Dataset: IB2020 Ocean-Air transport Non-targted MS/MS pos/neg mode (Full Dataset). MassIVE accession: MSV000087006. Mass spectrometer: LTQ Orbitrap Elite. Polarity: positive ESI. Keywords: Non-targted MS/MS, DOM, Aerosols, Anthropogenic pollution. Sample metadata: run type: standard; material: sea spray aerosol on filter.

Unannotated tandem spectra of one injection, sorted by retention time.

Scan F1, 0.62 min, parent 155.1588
{"data": [[91.0538,16],[92.0600,27],[121.0976,73],[155.1586,100]]}

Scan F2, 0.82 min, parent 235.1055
{"data": [[111.0532,18],[131.9734,2],[151.0384,48],[175.1106,3],[189.1263,2],[193.1210,2],[217.0849,2],[217.1221,3],[235.1044,100]]}

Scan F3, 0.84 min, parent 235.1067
{"data": [[111.0531,17],[151.0384,49],[175.1103,3],[177.0902,2],[193.1213,2],[217.1214,3],[235.1049,100]]}

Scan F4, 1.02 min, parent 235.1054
{"data": [[111.0530,20],[151.0383,52],[175.1115,2],[207.0526,6],[217.1224,2],[235.1054,100]]}

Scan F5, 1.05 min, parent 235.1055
{"data": [[111.0530,17],[151.0384,48],[193.1218,2],[217.1217,4],[217.1571,2],[235.1052,100]]}

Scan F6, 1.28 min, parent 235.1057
{"data": [[111.0532,18],[151.0385,49],[217.1225,2],[235.1061,100]]}

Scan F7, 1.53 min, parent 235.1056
{"data": [[111.0531,18],[151.0384,50],[175.1122,2],[217.1230,2],[235.1063,100]]}

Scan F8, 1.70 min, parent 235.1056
{"data": [[111.0531,15],[151.0384,50],[193.1215,2],[217.1218,2],[235.1050,100]]}

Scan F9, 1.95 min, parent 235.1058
{"data": [[111.0532,17],[151.0386,49],[175.1110,2],[193.1216,2],[217.0851,2],[217.1218,3],[235.1048,100]]}

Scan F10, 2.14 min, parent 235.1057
{"data": [[111.0532,16],[151.0387,46],[175.1110,3],[217.1210,3],[235.1053,100]]}

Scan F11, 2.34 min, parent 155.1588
{"data": [[91.0537,17],[92.0600,25],[109.0643,3],[113.9632,4],[121.0975,72],[131.9737,7],[155.1586,100]]}

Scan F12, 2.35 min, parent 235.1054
{"data": [[111.0531,19],[151.0385,51],[175.1110,2],[217.1212,2],[235.1048,100]]}

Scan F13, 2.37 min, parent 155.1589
{"data": [[91.0536,16],[92.0599,25],[113.9632,3],[121.0975,70],[131.9738,4],[155.1585,100]]}

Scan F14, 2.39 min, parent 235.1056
{"data": [[111.0530,15],[151.0383,48],[193.1221,3],[217.1224,2],[235.1062,100]]}

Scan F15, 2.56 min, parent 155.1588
{"data": [[91.0537,15],[92.0600,25],[121.0975,69],[131.9737,3],[155.1585,100]]}

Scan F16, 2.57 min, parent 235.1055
{"data": [[111.0533,17],[151.0386,49],[193.1232,3],[217.0876,2],[217.1222,2],[235.1065,100]]}

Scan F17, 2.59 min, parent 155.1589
{"data": [[91.0537,16],[92.0600,25],[121.0975,71],[131.9738,3],[155.1585,100]]}

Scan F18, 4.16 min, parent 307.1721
{"data": [[185.1362,100],[186.1395,8],[307.1728,71]]}

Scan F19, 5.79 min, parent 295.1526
{"data": [[123.0411,13],[137.0580,2],[142.8955,2],[177.0886,3],[179.1035,13],[207.0977,2],[207.1353,4],[221.1147,3],[223.0943,8],[235.1294,11],[237.1089,19],[264.9902,1],[266.8618,2],[277.1409,6],[280.9612,2],[295.1507,100]]}

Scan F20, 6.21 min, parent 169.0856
{"data": [[55.0250,4],[81.0699,8],[85.9545,4],[91.9897,4],[95.0844,8],[109.0643,46],[111.0433,17],[123.0801,50],[127.0747,22],[136.8772,4],[141.0903,5],[151.0745,25],[151.1109,4],[169.0850,100]]}

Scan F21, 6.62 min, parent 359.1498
{"data": [[70.9170,6],[72.8904,6],[82.1138,7],[84.1025,6],[100.0205,9],[166.1149,30],[179.9957,12],[181.0015,16],[182.0077,41],[195.0473,22],[214.0643,100],[226.8992,51],[227.9056,47],[259.9614,97],[260.9689,36],[290.7289,6],[293.0242,69],[294.0300,13],[326.0858,36],[359.1525,25]]}

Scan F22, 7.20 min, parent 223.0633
{"data": [[66.9774,34],[77.9334,35],[93.9794,41],[109.1007,34],[113.0593,60],[123.0798,38],[147.0804,36],[163.1113,70],[177.1269,100],[183.9285,37],[198.9917,52],[205.1219,99],[205.1579,57],[210.0810,37]]}

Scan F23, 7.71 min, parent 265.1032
{"data": [[72.0447,9],[100.0752,100],[177.1266,6],[205.0846,9],[205.1207,4],[207.1375,7],[219.1371,6],[247.1322,5],[265.1038,61]]}

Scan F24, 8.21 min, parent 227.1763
{"data": [[100.1115,62],[209.1640,46],[227.1746,100]]}

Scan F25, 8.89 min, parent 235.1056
{"data": [[111.0532,19],[151.0386,48],[235.1054,100]]}

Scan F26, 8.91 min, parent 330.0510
{"data": [[289.0234,5],[307.0348,64],[325.0453,100],[330.0506,20]]}

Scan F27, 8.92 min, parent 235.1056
{"data": [[111.0533,18],[151.0387,47],[235.1056,100]]}

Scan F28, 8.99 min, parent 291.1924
{"data": [[53.0008,1],[66.9450,1],[228.7389,1],[233.0763,1],[273.2185,1],[291.1920,100]]}

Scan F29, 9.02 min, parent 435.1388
{"data": [[196.1290,5],[223.0079,4],[263.1608,4],[317.0991,4],[351.0728,8],[369.0836,15],[375.2512,8],[377.2268,4],[389.1048,27],[394.1154,9],[407.1165,100],[412.1215,98],[425.1317,6],[430.1321,82],[435.1419,18]]}

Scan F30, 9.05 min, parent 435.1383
{"data": [[51.9320,5],[55.8959,5],[98.9836,50],[115.0503,5],[120.0380,5],[129.0220,5],[140.9514,5],[201.1779,6],[210.9489,11],[251.1264,6],[263.1616,12],[319.7144,5],[330.8737,6],[336.9125,5],[369.0797,12],[375.2478,12],[377.2661,9],[389.1040,21],[394.1131,10],[407.1171,100],[412.1230,86],[430.1324,71],[435.1401,20]]}

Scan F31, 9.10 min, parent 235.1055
{"data": [[111.0531,16],[151.0384,44],[235.1052,100]]}

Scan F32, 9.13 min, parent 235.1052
{"data": [[111.0530,16],[151.0383,44],[235.1050,100]]}

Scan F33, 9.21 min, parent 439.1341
{"data": [[207.0479,6],[219.0675,10],[220.0553,22],[221.0620,52],[233.0627,10],[234.0704,44],[235.0790,16],[237.0576,7],[248.0866,7],[275.1087,7],[276.1181,9],[289.0871,43],[301.0215,8],[306.9548,6],[313.0191,14],[315.0352,7],[316.9777,7],[323.0379,4],[324.9667,9],[334.9876,14],[341.0483,38],[355.0666,6],[359.0600,7],[411.1128,38],[416.1177,23],[429.1194,6],[434.1292,100]]}

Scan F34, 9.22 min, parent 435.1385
{"data": [[115.0749,10],[146.9812,16],[203.0435,7],[221.0541,10],[321.1425,100],[389.1065,6],[407.1169,22],[412.1219,13],[430.1334,10]]}

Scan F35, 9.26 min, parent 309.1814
{"data": [[93.9919,1],[99.8904,1],[112.0281,1],[119.8835,1],[123.0795,1],[169.0463,2],[179.1049,1],[210.1511,1],[238.1416,1],[249.1081,1],[251.0874,3],[251.1240,2],[253.8374,1],[256.0229,1],[300.9280,1],[309.1817,100]]}

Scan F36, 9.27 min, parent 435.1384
{"data": [[321.1432,5],[369.0805,14],[389.1063,25],[407.1171,100],[412.1221,24],[430.1334,22]]}

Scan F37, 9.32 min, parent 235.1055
{"data": [[111.0531,17],[151.0385,45],[235.1054,100]]}

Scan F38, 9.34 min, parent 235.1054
{"data": [[111.0531,16],[151.0384,48],[235.1053,100]]}

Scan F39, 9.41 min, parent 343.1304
{"data": [[73.8932,3],[172.8804,3],[244.8752,3],[343.1305,100]]}

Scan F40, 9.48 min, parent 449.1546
{"data": [[82.0553,4],[85.9013,4],[288.3033,4],[300.0461,6],[331.0046,4],[335.2211,4],[361.2738,7],[371.0027,4],[375.2522,8],[383.0972,11],[385.1138,6],[403.1216,26],[408.1293,16],[421.1329,100],[425.2792,4],[426.1379,78],[435.1411,4],[444.1487,75],[449.1564,23]]}

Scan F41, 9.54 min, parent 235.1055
{"data": [[111.0532,17],[151.0386,46],[235.1057,100]]}

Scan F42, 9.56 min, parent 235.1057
{"data": [[111.0532,17],[151.0385,48],[235.1055,100]]}

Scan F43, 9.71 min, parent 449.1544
{"data": [[383.0954,10],[403.1218,23],[408.1265,11],[421.1324,100],[426.1376,78],[444.1486,70],[449.1544,24]]}

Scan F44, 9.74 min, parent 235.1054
{"data": [[111.0532,16],[151.0385,49],[235.1055,100]]}

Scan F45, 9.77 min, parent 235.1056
{"data": [[111.0532,18],[151.0386,47],[235.1056,100]]}

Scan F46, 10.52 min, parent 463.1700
{"data": [[397.1119,10],[417.1375,22],[422.1429,8],[435.1489,100],[440.1539,66],[458.1649,58],[463.1713,20]]}

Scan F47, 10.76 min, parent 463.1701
{"data": [[109.1011,6],[381.1191,5],[397.1113,16],[417.1375,34],[420.1275,6],[435.1479,100],[440.1519,17],[458.1637,13]]}

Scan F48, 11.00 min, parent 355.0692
{"data": [[73.0467,6],[91.0569,100],[114.0733,22],[268.9781,28],[285.0090,73],[286.9873,24],[303.0193,44],[305.0014,4],[355.0720,70]]}

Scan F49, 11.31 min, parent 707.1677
{"data": [[54.0714,8],[66.9602,5],[72.0321,5],[111.9633,6],[126.0673,5],[144.0896,6],[175.0034,6],[181.0825,9],[183.0625,6],[197.0765,9],[201.8063,5],[224.0410,6],[248.2532,6],[283.2624,12],[287.7760,5],[295.7223,5],[388.0125,6],[397.9594,5],[407.2782,5],[423.1959,13],[489.9763,6],[519.3620,10],[533.3769,9],[616.0382,6],[693.2462,6],[707.1662,100]]}

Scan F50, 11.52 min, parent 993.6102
{"data": [[59.9853,1],[82.9432,1],[87.8725,1],[112.9788,1],[123.0400,1],[129.0551,2],[160.1395,1],[183.2298,1],[201.1120,4],[244.2930,2],[245.8796,1],[255.1560,1],[313.2371,11],[317.9228,1],[369.1516,2],[401.2195,2],[481.2756,19],[482.2792,4],[535.3229,18],[536.3258,5],[600.9719,1],[681.3810,9],[735.4231,6],[798.3440,1],[800.3336,1],[813.4925,1],[881.4719,3],[993.6074,100]]}

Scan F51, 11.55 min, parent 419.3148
{"data": [[71.0860,33],[85.1008,34],[149.0228,100],[419.3149,10]]}
